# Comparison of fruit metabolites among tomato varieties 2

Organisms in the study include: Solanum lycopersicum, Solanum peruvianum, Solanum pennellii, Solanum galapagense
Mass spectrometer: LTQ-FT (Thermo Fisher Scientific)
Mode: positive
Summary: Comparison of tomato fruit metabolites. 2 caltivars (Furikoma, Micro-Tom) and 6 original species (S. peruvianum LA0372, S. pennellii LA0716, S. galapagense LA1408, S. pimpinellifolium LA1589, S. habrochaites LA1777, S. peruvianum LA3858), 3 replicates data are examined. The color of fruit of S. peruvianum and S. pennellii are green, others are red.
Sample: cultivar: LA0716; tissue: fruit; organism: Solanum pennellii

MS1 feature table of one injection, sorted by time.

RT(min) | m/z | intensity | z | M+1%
33.50 | 781.373 | 5.5e5 | 1 | 10
33.50 | 408.226 | 4.4e5 | 1 | 14
33.50 | 376.041 | 4.3e5 | - | -
33.50 | 803.379 | 3.9e5 | 1 | 32
33.53 | 609.288 | 3.4e5 | 1 | 34
33.70 | 235.181 | 4.6e5 | 1 | 15
33.73 | 376.038 | 5.2e5 | - | -
33.77 | 235.181 | 5.1e5 | 1 | 14
33.83 | 376.038 | 5.3e5 | - | -
33.93 | 235.181 | 4.9e5 | - | -
33.96 | 266.233 | 2.1e5 | 1 | 23
34.05 | 387.201 | 2.4e5 | 1 | 17
34.11 | 266.233 | 5.1e5 | - | -
34.11 | 249.206 | 4.6e5 | 1 | 13
34.11 | 387.180 | 2.0e5 | 1 | 21
34.16 | 376.038 | 5.4e5 | 1 | 15
34.16 | 235.181 | 4.9e5 | - | -
34.16 | 810.416 | 2.5e5 | 2 | 84
34.30 | 235.180 | 4.8e5 | 1 | 13
34.30 | 266.233 | 2.4e5 | - | -
34.33 | 609.281 | 5.0e5 | - | -
34.47 | 253.085 | 8.8e6 | 1 | 15
34.47 | 505.164 | 2.0e6 | 1 | 33
34.58 | 376.039 | 4.8e5 | - | -
34.58 | 387.200 | 3.5e5 | 1 | 15
34.58 | 505.166 | 2.3e5 | - | -
34.58 | 782.570 | 2.2e5 | - | -
34.61 | 253.087 | 1.8e6 | 1 | 26
34.61 | 422.239 | 3.0e5 | - | -
34.61 | 847.375 | 2.9e5 | 1 | 67
34.61 | 809.416 | 2.9e5 | - | -
34.68 | 809.427 | 8.6e5 | - | -
34.68 | 422.241 | 4.7e5 | - | -
34.68 | 376.041 | 4.4e5 | - | -
34.68 | 253.087 | 3.7e5 | - | -
34.68 | 378.038 | 3.6e5 | - | -
34.68 | 303.145 | 3.6e5 | 1 | 7
34.68 | 826.426 | 3.1e5 | 1 | 29
34.71 | 826.448 | 3.6e6 | 1 | 43
34.71 | 387.203 | 1.4e6 | 1 | 20
